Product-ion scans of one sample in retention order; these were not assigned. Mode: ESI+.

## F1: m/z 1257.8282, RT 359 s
m=473.240 i=999
m=475.239 i=292
m=474.245 i=220
m=865.530 i=83
m=476.241 i=77
m=829.554 i=37
m=866.536 i=28
m=867.535 i=27
m=437.264 i=21
m=415.276 i=15
m=830.561 i=14
m=868.527 i=14
m=861.491 i=12
m=471.225 i=10

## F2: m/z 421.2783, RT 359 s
m=357.283 i=999
m=411.192 i=235
m=358.282 i=213
m=410.197 i=192
m=406.168 i=160
m=133.104 i=146
m=149.131 i=146
m=365.113 i=141
m=409.177 i=134
m=358.196 i=125
m=379.184 i=117
m=153.092 i=110
m=215.138 i=110
m=390.249 i=110
m=177.152 i=108
m=330.092 i=105
m=376.004 i=105
m=412.194 i=103
m=106.072 i=101
m=373.760 i=98
m=201.163 i=96
m=339.262 i=96
m=362.064 i=96
m=413.201 i=96
m=133.063 i=93
m=122.104 i=91
m=161.132 i=91
m=221.130 i=91
m=283.050 i=91
m=123.078 i=89
m=357.119 i=89
m=385.143 i=86
m=211.147 i=79
m=261.185 i=79
m=195.139 i=77
m=223.165 i=77

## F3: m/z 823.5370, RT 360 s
m=823.535 i=999
m=449.258 i=619
m=437.192 i=298
m=431.247 i=287
m=450.263 i=272
m=467.266 i=229
m=627.400 i=159
m=432.249 i=123
m=410.186 i=118
m=433.296 i=117
m=357.277 i=110
m=415.293 i=107
m=627.907 i=92
m=576.775 i=70
m=466.265 i=67
m=821.459 i=67
m=469.702 i=66
m=149.132 i=62
m=411.006 i=62
m=217.045 i=60
m=629.899 i=60
m=469.238 i=59
m=623.268 i=59
m=433.254 i=58
m=608.373 i=55
m=691.075 i=55
m=739.249 i=55
m=435.164 i=54
m=491.178 i=54
m=603.355 i=54
m=394.293 i=52
m=429.237 i=52
m=631.965 i=52
m=243.217 i=51
m=273.181 i=51
m=413.243 i=51

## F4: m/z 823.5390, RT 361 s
m=823.536 i=999
m=449.259 i=406
m=431.253 i=402
m=437.197 i=269
m=467.263 i=257
m=450.266 i=204
m=626.378 i=155
m=415.281 i=127
m=468.275 i=100
m=413.412 i=98
m=627.378 i=96
m=628.414 i=84
m=429.229 i=83
m=479.229 i=81
m=655.347 i=81
m=189.164 i=77
m=541.835 i=72
m=609.879 i=72
m=696.182 i=71
m=591.379 i=68
m=592.381 i=68
m=377.185 i=67
m=495.233 i=65
m=561.333 i=65
m=742.466 i=65
m=499.706 i=62
m=618.904 i=62
m=373.084 i=61
m=195.118 i=59
m=422.316 i=59
m=579.355 i=59
m=805.537 i=56
m=432.248 i=55
m=433.292 i=55
m=739.453 i=55
m=541.029 i=53

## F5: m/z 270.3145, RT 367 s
m=270.318 i=999
m=186.222 i=676
m=148.039 i=139
m=195.122 i=137
m=114.130 i=112
m=184.205 i=112
m=214.962 i=110
m=99.950 i=101
m=84.079 i=95
m=85.102 i=95
m=99.985 i=95
m=132.865 i=95
m=204.896 i=95
m=84.959 i=91
m=137.056 i=91
m=174.104 i=89
m=235.012 i=85
m=142.945 i=80
m=238.062 i=80
m=249.083 i=78
m=252.992 i=78
m=170.947 i=72
m=227.069 i=72
m=172.089 i=70
m=245.079 i=70
m=105.069 i=65
m=196.946 i=63
m=218.868 i=63
m=169.025 i=57
m=245.891 i=57
m=112.924 i=55

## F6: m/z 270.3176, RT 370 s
m=270.318 i=999
m=186.223 i=188
m=97.991 i=88
m=187.228 i=74
m=81.069 i=64
m=252.184 i=63
m=216.944 i=62
m=148.006 i=61
m=213.137 i=57
m=160.921 i=56
m=227.082 i=53
m=132.951 i=52
m=187.149 i=52
m=108.956 i=47
m=214.114 i=46
m=185.070 i=42
m=206.986 i=41
m=256.085 i=41
m=102.126 i=40
m=207.034 i=40
m=148.857 i=37
m=172.004 i=37
m=229.020 i=35
m=254.240 i=32
m=127.081 i=31
m=224.099 i=30
m=235.066 i=30
m=196.044 i=27

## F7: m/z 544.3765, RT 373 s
m=142.027 i=999
m=385.346 i=166
m=210.032 i=142
m=353.109 i=142
m=452.824 i=132
m=164.008 i=119
m=87.046 i=116
m=133.030 i=116
m=281.072 i=116
m=324.845 i=116
m=186.121 i=111
m=220.958 i=109
m=326.285 i=106
m=375.219 i=104
m=454.286 i=101
m=159.970 i=98
m=260.243 i=98
m=296.152 i=96
m=396.009 i=91
m=405.033 i=91
m=128.951 i=85
m=194.939 i=85
m=415.975 i=85
m=220.895 i=80
m=312.665 i=80
m=311.058 i=78
m=494.016 i=78
m=459.254 i=75
m=201.990 i=72
m=451.235 i=70
m=435.036 i=67
m=359.105 i=65
m=280.931 i=60
m=286.889 i=54

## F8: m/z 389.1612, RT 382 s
m=247.046 i=999
m=211.025 i=806
m=287.055 i=450
m=91.054 i=355
m=229.037 i=351
m=323.077 i=346
m=269.045 i=297
m=248.050 i=195
m=305.067 i=177
m=325.064 i=148
m=231.040 i=121
m=288.052 i=121
m=306.064 i=90
m=381.047 i=86
m=324.076 i=81
m=249.045 i=72
m=313.073 i=68
m=207.948 i=66
m=329.202 i=64
m=137.089 i=62
m=212.024 i=62
m=326.041 i=57
m=94.072 i=53
m=289.058 i=53
m=107.045 i=51
m=308.218 i=49
m=100.935 i=47
m=266.277 i=47
m=184.894 i=46
m=227.051 i=46
m=269.794 i=43
m=317.223 i=43
m=149.024 i=40
m=340.865 i=39
m=276.946 i=38
m=294.186 i=38

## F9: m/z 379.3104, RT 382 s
m=379.311 i=999
m=331.216 i=143
m=80.946 i=99
m=86.097 i=99
m=217.029 i=99
m=114.091 i=95
m=171.114 i=93
m=95.085 i=92
m=360.336 i=92
m=84.941 i=90
m=132.989 i=88
m=179.075 i=84
m=184.075 i=82
m=335.189 i=81
m=363.323 i=79
m=373.959 i=73
m=352.867 i=68
m=162.966 i=66
m=238.009 i=62
m=324.153 i=59
m=104.103 i=49
m=319.216 i=40
m=174.970 i=39
m=242.115 i=39

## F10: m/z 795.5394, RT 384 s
m=795.536 i=999
m=315.191 i=178
m=221.063 i=130
m=546.046 i=130
m=648.210 i=123
m=408.890 i=120
m=160.962 i=118
m=505.195 i=116
m=596.811 i=111
m=184.075 i=108
m=700.969 i=106
m=341.201 i=104
m=606.574 i=104
m=648.435 i=96
m=253.106 i=94
m=319.867 i=94
m=346.967 i=89
m=521.099 i=89
m=542.322 i=89
m=421.125 i=84
m=539.684 i=84
m=726.901 i=84
m=512.260 i=82
m=669.468 i=82
m=226.954 i=79
m=461.191 i=79
m=554.102 i=77
m=595.009 i=77
m=437.262 i=72
m=647.960 i=72
m=497.210 i=70
m=479.036 i=63
m=532.025 i=63
m=453.176 i=60
m=697.011 i=58
m=459.297 i=51

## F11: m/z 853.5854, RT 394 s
m=853.589 i=999
m=670.613 i=279
m=184.073 i=217
m=227.106 i=124
m=86.097 i=122
m=794.605 i=122
m=264.279 i=115
m=118.976 i=111
m=413.343 i=106
m=566.556 i=102
m=146.984 i=100
m=412.298 i=93
m=204.085 i=91
m=791.980 i=91
m=519.265 i=89
m=366.143 i=86
m=442.151 i=82
m=326.937 i=80
m=670.549 i=80
m=147.998 i=77
m=283.052 i=77
m=748.189 i=77
m=776.984 i=77
m=274.155 i=75
m=392.825 i=75
m=342.869 i=73
m=509.190 i=73
m=575.557 i=73
m=274.090 i=71
m=723.544 i=71
m=450.945 i=66
m=566.262 i=66
m=226.943 i=64
m=301.232 i=64
m=319.226 i=64
m=795.583 i=64

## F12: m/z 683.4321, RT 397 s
m=683.430 i=999
m=359.033 i=267
m=104.106 i=149
m=487.283 i=144
m=346.160 i=134
m=323.270 i=132
m=175.117 i=101
m=635.224 i=92
m=298.026 i=88
m=416.170 i=88
m=451.203 i=88
m=495.992 i=88
m=346.808 i=83
m=592.191 i=83
m=287.004 i=77
m=96.922 i=75
m=565.275 i=75
m=381.301 i=72
m=593.149 i=72
m=591.373 i=70
m=542.586 i=68
m=681.329 i=68
m=269.908 i=64
m=372.109 i=64
m=378.204 i=64
m=410.845 i=64
m=439.182 i=64
m=513.031 i=63
m=515.061 i=63
m=299.066 i=61
m=680.190 i=61
m=680.341 i=61
m=181.114 i=59
m=286.196 i=59
m=301.151 i=59
m=345.195 i=59

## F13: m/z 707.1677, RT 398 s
m=184.074 i=999
m=707.171 i=307
m=185.078 i=131
m=186.074 i=35
m=417.943 i=30
m=297.890 i=29
m=345.156 i=29
m=285.002 i=29
m=346.129 i=29
m=427.152 i=29
m=297.149 i=28
m=672.416 i=27
m=462.953 i=27
m=267.034 i=26
m=346.226 i=26
m=638.282 i=26
m=357.063 i=25
m=124.999 i=25
m=264.262 i=24
m=299.060 i=23
m=400.906 i=21
m=424.053 i=21
m=300.798 i=20
m=567.551 i=20
m=329.213 i=19
m=435.927 i=19
m=271.156 i=18
m=344.219 i=18
m=117.955 i=18
m=395.235 i=18
m=438.309 i=18
m=552.703 i=18
m=634.407 i=18
m=567.391 i=17
m=579.030 i=17
m=639.019 i=17

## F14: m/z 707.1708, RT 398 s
m=184.074 i=999
m=707.171 i=428
m=125.000 i=66
m=186.078 i=50
m=223.065 i=33
m=185.077 i=28
m=86.096 i=27
m=215.007 i=20
m=204.037 i=20
m=357.073 i=17
m=370.788 i=16
m=375.060 i=16
m=231.070 i=16
m=431.096 i=16
m=462.695 i=15
m=393.239 i=15
m=128.947 i=14
m=372.102 i=14
m=449.111 i=14
m=573.226 i=14
m=539.284 i=13
m=369.245 i=13
m=524.257 i=13
m=672.459 i=13
m=688.290 i=13
m=346.238 i=13
m=166.060 i=12
m=230.042 i=12
m=703.560 i=12
m=317.213 i=12
m=295.865 i=11
m=361.239 i=11
m=374.235 i=11
m=565.516 i=11
m=581.694 i=11
m=642.986 i=11

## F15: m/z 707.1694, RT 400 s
m=707.167 i=999
m=184.074 i=992
m=185.074 i=78
m=186.076 i=36
m=566.561 i=35
m=86.097 i=33
m=357.061 i=25
m=294.916 i=24
m=360.076 i=23
m=115.972 i=21
m=147.069 i=20
m=371.105 i=20
m=105.111 i=19
m=291.060 i=19
m=236.120 i=18
m=270.049 i=18
m=167.976 i=17
m=515.388 i=17
m=311.140 i=17
m=480.236 i=16
m=567.183 i=16
m=673.434 i=16
m=592.529 i=16
m=150.043 i=15
m=165.091 i=15
m=373.108 i=15
m=375.193 i=15
m=205.085 i=14
m=535.207 i=14
m=583.657 i=14
m=700.013 i=14
m=104.070 i=14
m=104.109 i=14
m=224.072 i=14
m=80.945 i=14
m=305.013 i=14

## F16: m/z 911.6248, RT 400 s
m=911.627 i=999
m=305.988 i=118
m=709.166 i=103
m=508.692 i=95
m=317.205 i=93
m=184.076 i=88
m=536.184 i=87
m=612.270 i=87
m=789.514 i=85
m=196.888 i=82
m=436.269 i=80
m=583.219 i=77
m=854.681 i=75
m=909.580 i=75
m=185.886 i=73
m=575.254 i=73
m=132.102 i=72
m=318.209 i=72
m=454.341 i=70
m=908.043 i=70
m=260.016 i=65
m=284.901 i=65
m=306.982 i=63
m=867.050 i=63
m=748.172 i=62
m=852.393 i=62
m=234.151 i=60
m=457.304 i=60
m=481.107 i=60
m=579.177 i=60
m=876.606 i=58
m=133.980 i=57
m=809.691 i=57
m=814.609 i=57
m=908.162 i=57
m=587.068 i=55

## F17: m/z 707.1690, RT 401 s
m=707.169 i=999
m=184.074 i=857
m=185.077 i=157
m=86.097 i=55
m=125.003 i=35
m=317.208 i=28
m=356.074 i=26
m=321.239 i=22
m=104.109 i=21
m=286.006 i=21
m=186.075 i=20
m=224.063 i=20
m=703.455 i=18
m=357.075 i=16
m=362.254 i=16
m=400.147 i=16
m=431.090 i=16
m=340.032 i=15
m=482.815 i=15
m=407.965 i=15
m=566.534 i=15
m=692.367 i=15
m=163.150 i=14
m=280.269 i=14
m=341.017 i=14
m=375.163 i=14
m=140.987 i=14
m=683.110 i=14
m=538.939 i=14
m=565.556 i=14
m=220.137 i=13
m=299.065 i=13
m=344.210 i=13
m=209.032 i=13
m=105.106 i=12
m=448.030 i=12

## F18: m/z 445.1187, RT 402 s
m=443.331 i=999
m=443.290 i=425
m=184.891 i=168
m=145.024 i=136
m=196.956 i=131
m=91.059 i=129
m=390.231 i=115
m=416.252 i=115
m=197.011 i=111
m=288.801 i=111
m=150.048 i=104
m=167.052 i=104
m=177.010 i=99
m=342.999 i=99
m=279.155 i=97
m=343.232 i=95
m=440.420 i=95
m=174.122 i=92
m=386.230 i=85
m=128.957 i=83
m=184.108 i=83
m=238.218 i=83
m=162.912 i=81
m=306.099 i=81
m=155.071 i=78
m=360.024 i=76
m=383.138 i=76
m=201.066 i=74
m=243.206 i=72
m=397.193 i=72
m=406.253 i=72
m=233.177 i=69
m=231.014 i=67
m=258.857 i=65
m=361.120 i=65
m=164.143 i=58

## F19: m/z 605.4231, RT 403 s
m=605.421 i=999
m=184.894 i=175
m=95.084 i=160
m=467.380 i=160
m=267.192 i=130
m=341.317 i=106
m=551.361 i=95
m=155.110 i=87
m=89.057 i=85
m=336.922 i=82
m=109.099 i=78
m=323.161 i=78
m=602.461 i=78
m=156.110 i=76
m=199.076 i=74
m=254.175 i=74
m=183.158 i=72
m=213.012 i=72
m=343.201 i=72
m=272.204 i=67
m=204.176 i=63
m=265.142 i=63
m=587.473 i=63
m=184.979 i=61
m=265.274 i=61
m=544.383 i=61
m=601.251 i=61
m=227.188 i=59
m=355.224 i=59
m=184.078 i=58
m=239.233 i=54
m=438.263 i=54
m=140.068 i=52
m=487.283 i=52
m=437.209 i=50
m=603.412 i=45

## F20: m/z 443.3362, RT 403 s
m=443.335 i=999
m=397.287 i=130
m=328.286 i=114
m=181.124 i=106
m=184.067 i=104
m=311.157 i=100
m=191.063 i=97
m=396.806 i=97
m=250.254 i=91
m=354.779 i=91
m=135.116 i=89
m=91.058 i=81
m=140.063 i=81
m=207.997 i=81
m=382.060 i=81
m=97.064 i=79
m=350.835 i=79
m=131.084 i=75
m=202.060 i=73
m=236.988 i=73
m=213.958 i=71
m=290.120 i=71
m=201.016 i=69
m=407.315 i=69
m=207.042 i=67
m=229.010 i=67
m=441.285 i=67
m=397.797 i=65
m=441.190 i=65
m=279.050 i=59
m=438.020 i=53
m=331.100 i=51
m=349.838 i=41

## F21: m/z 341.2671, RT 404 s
m=341.269 i=999
m=97.100 i=161
m=86.058 i=131
m=83.086 i=120
m=114.088 i=120
m=81.060 i=105
m=240.275 i=103
m=93.070 i=97
m=99.109 i=94
m=88.079 i=91
m=85.077 i=86
m=190.910 i=83
m=98.103 i=80
m=192.188 i=80
m=221.876 i=78
m=123.114 i=77
m=298.284 i=74
m=137.095 i=68
m=140.067 i=68
m=179.141 i=65
m=182.154 i=65
m=266.826 i=65
m=97.065 i=63
m=149.132 i=61
m=151.099 i=61
m=80.056 i=60
m=85.014 i=58
m=84.087 i=57
m=112.082 i=57
m=184.076 i=55
m=122.108 i=52
m=184.207 i=52
m=221.000 i=52
m=80.948 i=51
m=101.041 i=51
m=112.121 i=51

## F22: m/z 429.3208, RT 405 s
m=429.321 i=999
m=90.977 i=104
m=426.465 i=96
m=86.095 i=64
m=101.057 i=59
m=374.193 i=59
m=313.141 i=57
m=133.014 i=56
m=156.986 i=55
m=155.062 i=53
m=199.024 i=52
m=186.990 i=51
m=411.275 i=49
m=200.893 i=47
m=242.840 i=47
m=328.147 i=44
m=159.113 i=43
m=198.993 i=43
m=215.889 i=33
m=92.966 i=32

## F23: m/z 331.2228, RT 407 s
m=331.221 i=999
m=312.252 i=102
m=168.865 i=97
m=84.938 i=93
m=159.083 i=93
m=149.130 i=87
m=230.964 i=87
m=186.106 i=83
m=158.985 i=79
m=218.860 i=77
m=143.003 i=75
m=308.900 i=75
m=91.055 i=73
m=180.182 i=66
m=271.979 i=66
m=113.042 i=64
m=152.088 i=64
m=185.003 i=64
m=159.119 i=60
m=294.290 i=60
m=109.072 i=58
m=190.127 i=58
m=258.862 i=58
m=204.183 i=50

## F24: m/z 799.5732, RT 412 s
m=184.073 i=999
m=355.264 i=829
m=356.268 i=204
m=727.543 i=114
m=538.526 i=102
m=373.272 i=93
m=185.079 i=85
m=337.256 i=73
m=357.264 i=58
m=374.280 i=57
m=709.519 i=46
m=319.246 i=46
m=261.190 i=43
m=710.517 i=42
m=319.214 i=40
m=237.167 i=37
m=747.581 i=37
m=355.845 i=36
m=313.215 i=36
m=745.538 i=36
m=635.903 i=35
m=353.242 i=33
m=797.493 i=32
m=95.086 i=31
m=382.878 i=29
m=249.171 i=28
m=567.069 i=27
m=319.115 i=27
m=119.086 i=25
m=124.999 i=25
m=211.156 i=25
m=312.295 i=25
m=397.226 i=25
m=169.111 i=25
m=226.948 i=25
m=247.173 i=25

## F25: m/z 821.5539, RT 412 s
m=821.555 i=999
m=184.072 i=802
m=185.074 i=179
m=819.543 i=89
m=766.575 i=65
m=146.975 i=54
m=264.259 i=50
m=818.435 i=50
m=138.053 i=46
m=643.568 i=42
m=324.810 i=42
m=609.678 i=42
m=633.430 i=42
m=431.274 i=41
m=137.060 i=40
m=640.609 i=38
m=664.975 i=38
m=125.000 i=37
m=767.245 i=37
m=329.092 i=35
m=355.266 i=35
m=655.370 i=34
m=205.105 i=33
m=474.297 i=33
m=616.591 i=33
m=637.039 i=33
m=184.883 i=32
m=650.315 i=32
m=818.676 i=32
m=158.959 i=31
m=200.951 i=31
m=727.544 i=31
m=819.911 i=31
m=764.608 i=30
m=291.118 i=29
m=388.247 i=29

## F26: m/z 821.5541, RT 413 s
m=184.074 i=999
m=821.556 i=612
m=185.076 i=104
m=642.587 i=66
m=242.850 i=56
m=715.399 i=50
m=186.076 i=49
m=400.916 i=43
m=134.020 i=41
m=783.269 i=41
m=413.277 i=39
m=485.272 i=36
m=767.554 i=36
m=122.030 i=34
m=216.925 i=34
m=352.908 i=34
m=352.797 i=33
m=417.982 i=33
m=436.779 i=33
m=538.184 i=30
m=640.597 i=30
m=226.946 i=29
m=282.808 i=29
m=370.269 i=29
m=629.293 i=29
m=751.457 i=29
m=685.425 i=26
m=185.968 i=26
m=433.277 i=25
m=621.094 i=25
m=651.386 i=25
m=267.124 i=24
m=415.291 i=24
m=445.186 i=24
m=603.628 i=24
m=696.450 i=24

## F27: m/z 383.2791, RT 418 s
m=383.276 i=999
m=381.186 i=137
m=109.105 i=128
m=381.233 i=107
m=239.168 i=97
m=381.139 i=97
m=123.041 i=95
m=79.051 i=92
m=224.081 i=90
m=153.087 i=88
m=184.077 i=88
m=78.982 i=87
m=264.265 i=85
m=123.115 i=83
m=257.154 i=81
m=267.017 i=80
m=122.034 i=78
m=198.029 i=78
m=153.124 i=76
m=82.030 i=74
m=95.083 i=73
m=137.098 i=73
m=145.099 i=67
m=365.319 i=67
m=361.131 i=66
m=147.116 i=64
m=252.120 i=64
m=272.125 i=64
m=291.051 i=61
m=311.301 i=61
m=184.986 i=59
m=229.094 i=59
m=349.204 i=59
m=96.044 i=57
m=321.167 i=57
m=128.010 i=55

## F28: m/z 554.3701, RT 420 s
m=554.369 i=999
m=311.295 i=244
m=283.268 i=112
m=355.069 i=50
m=499.359 i=49
m=312.295 i=47
m=495.234 i=42
m=299.304 i=38
m=551.406 i=37
m=551.351 i=36
m=293.030 i=36
m=391.458 i=36
m=284.258 i=35
m=538.354 i=35
m=216.920 i=34
m=238.929 i=34
m=357.145 i=33
m=384.189 i=32
m=96.055 i=31
m=290.821 i=31
m=529.157 i=31
m=298.221 i=30
m=368.149 i=30
m=188.111 i=28
m=236.905 i=28
m=515.425 i=27
m=226.955 i=26
m=473.363 i=26
m=315.067 i=26
m=325.170 i=26
m=447.321 i=26
m=240.230 i=25
m=336.188 i=25
m=484.150 i=25

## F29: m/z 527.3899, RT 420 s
m=527.393 i=999
m=283.266 i=284
m=237.113 i=207
m=524.607 i=186
m=270.925 i=155
m=371.266 i=148
m=252.875 i=139
m=392.218 i=136
m=184.886 i=129
m=116.971 i=127
m=457.287 i=125
m=252.072 i=122
m=141.132 i=118
m=282.102 i=108
m=125.021 i=106
m=291.143 i=106
m=383.328 i=106
m=403.218 i=103
m=184.058 i=96
m=285.863 i=96
m=275.158 i=94
m=389.264 i=94
m=283.234 i=92
m=253.141 i=89
m=462.379 i=89
m=226.181 i=87
m=371.117 i=87
m=249.120 i=85
m=479.237 i=85
m=183.060 i=82
m=212.165 i=80
m=225.095 i=80
m=468.287 i=80
m=81.067 i=78
m=253.870 i=78
m=298.107 i=78

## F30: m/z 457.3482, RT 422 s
m=457.345 i=999
m=184.069 i=34
m=315.147 i=33
m=117.959 i=29
m=184.884 i=28
m=123.040 i=26
m=316.068 i=25
m=399.194 i=25
m=186.887 i=24
m=436.232 i=23
m=331.397 i=23
m=395.253 i=22
m=431.358 i=22
m=181.001 i=20
m=284.240 i=19
m=185.982 i=19
m=195.066 i=19
m=252.879 i=19
m=416.778 i=19
m=454.243 i=18
m=455.277 i=18
m=200.191 i=16
m=320.867 i=15
m=432.985 i=15
m=389.248 i=14
m=179.136 i=14
m=430.190 i=14
m=95.082 i=11
m=185.881 i=11
m=325.204 i=11

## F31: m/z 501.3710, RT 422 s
m=501.373 i=999
m=90.973 i=169
m=158.964 i=166
m=184.883 i=159
m=320.863 i=107
m=240.228 i=89
m=252.870 i=80
m=173.039 i=76
m=499.347 i=67
m=172.982 i=65
m=151.038 i=60
m=161.022 i=59
m=174.006 i=56
m=463.298 i=55
m=493.246 i=54
m=93.067 i=51
m=228.996 i=49
m=124.042 i=48
m=313.275 i=48
m=160.965 i=46
m=311.791 i=46
m=335.215 i=46
m=324.274 i=44
m=226.946 i=42
m=316.188 i=42
m=158.000 i=41
m=441.230 i=40
m=336.309 i=39
m=458.265 i=38
m=176.061 i=36
m=182.893 i=34
m=186.997 i=34
m=451.500 i=34
m=170.114 i=33
m=357.140 i=33
m=499.506 i=33

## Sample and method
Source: Bacteroides fragilis
Mass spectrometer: maXis
Extract: methanol
Medium: fecal culture medium with bile salts
Time: 72 h anaerobic incubation
Material: bacterial culture
Strain: Bacteroides fragilis 3_1_12
Method: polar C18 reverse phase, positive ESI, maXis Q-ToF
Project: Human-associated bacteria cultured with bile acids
